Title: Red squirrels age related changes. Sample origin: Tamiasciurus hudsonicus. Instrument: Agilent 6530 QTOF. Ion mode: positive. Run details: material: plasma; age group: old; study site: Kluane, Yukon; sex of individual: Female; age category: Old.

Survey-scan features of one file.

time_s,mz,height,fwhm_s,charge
1304,402.299,6.3e3,4,-
1304,365.229,3.5e3,2,-
1304,266.639,3.7e3,7,-
1305,232.169,1.4e4,5,1
1305,140.961,3.3e3,18,-
1305,389.304,1.5e4,2,1
1305,425.236,4.1e3,3,-
1305,261.148,3.8e3,3,-
1306,372.299,4.1e3,3,-
1306,371.220,1.4e4,4,1
1306,440.357,5.5e3,3,-
1306,423.330,3.8e3,2,-
1306,385.242,3.6e3,4,-
1307,249.185,3.0e3,4,-
1307,351.250,1.2e4,9,1
1307,304.245,1.1e4,3,-
1307,332.278,3.1e3,2,-
1308,111.117,1.8e4,3,-
1308,287.226,1.1e4,5,-
1308,298.251,7.8e3,4,-
1308,427.285,6.7e3,3,-
1308,168.098,3.2e3,4,-
1308,595.415,3.2e3,2,-
1308,633.404,5.3e3,5,1
1309,655.384,2.0e4,3,1
1309,489.340,1.7e4,3,1
1309,484.383,4.9e3,4,-
1309,415.284,2.0e4,3,1
1309,315.229,5.3e3,4,-
1310,305.237,7.3e3,4,-
1310,345.236,7.0e3,6,-
1310,263.234,4.4e3,2,-
1310,410.325,4.1e3,5,-
1310,430.387,3.6e3,3,-
1310,369.381,3.4e3,3,-
1310,285.139,8.4e3,3,-
1310,402.238,7.0e3,4,-
1310,367.227,5.4e3,4,-
1310,394.325,4.4e3,4,-
1310,300.128,3.6e3,3,-
1310,661.437,3.3e3,6,1
1311,361.237,2.0e4,3,1
1311,239.133,1.9e4,3,1
1311,533.366,1.2e4,4,1
1311,327.152,1.2e4,3,1
1311,296.131,1.0e4,4,-
1311,439.311,9.2e3,2,-
1311,394.209,9.2e3,3,-
1311,298.135,8.7e3,3,-
1311,542.320,7.2e3,5,1
1311,360.238,5.3e3,4,-
1311,140.583,4.6e3,4,-
1311,528.408,3.9e3,3,-
1311,403.229,3.9e3,3,-
1311,271.160,3.3e3,3,-
1311,307.122,3.2e3,3,-
1311,161.097,3.0e3,2,-
1311,506.324,4.1e3,4,1
1311,535.351,3.2e3,3,-
1311,493.314,3.2e3,4,-
1312,717.398,1.4e4,4,1
1312,723.408,5.1e3,2,1
1312,407.185,4.4e3,3,-
1312,400.377,4.4e3,3,-
1312,202.610,3.0e3,3,-
1312,278.640,1.7e4,4,1
1312,690.430,5.7e3,4,2
1312,709.418,4.1e3,2,-
1312,617.855,4.0e3,3,2
1312,735.375,4.0e3,4,1
1312,370.293,3.4e3,4,-
1312,712.414,3.3e3,3,2
1312,699.401,3.2e3,2,-
1313,577.391,9.4e3,3,1
1313,504.309,8.0e3,3,-
1313,537.341,4.0e3,3,1
1313,281.247,1.6e4,9,1
1313,299.259,9.9e3,4,-
1313,639.452,5.0e3,5,-
1313,659.425,4.7e3,3,-
1314,298.251,1.3e4,3,-
1314,637.442,9.6e3,3,1
1314,329.247,9.6e3,3,-
1314,615.460,8.5e3,4,1
1314,183.139,7.3e3,4,-
1314,336.253,6.4e3,4,-
1314,405.258,3.6e3,8,-
1314,267.144,3.3e3,6,-
1314,719.416,1.4e4,3,1
1314,476.279,9.7e3,4,-
1314,389.232,8.8e3,5,-
1314,621.418,6.0e3,4,1
1315,466.330,1.5e4,4,-
1315,209.086,1.3e4,4,2
1315,455.743,8.9e3,5,1
1315,423.183,5.9e3,5,1
1315,474.159,5.9e3,5,-
1315,713.399,5.7e3,3,1
1315,456.251,5.2e3,4,2
1315,823.371,4.8e3,3,-
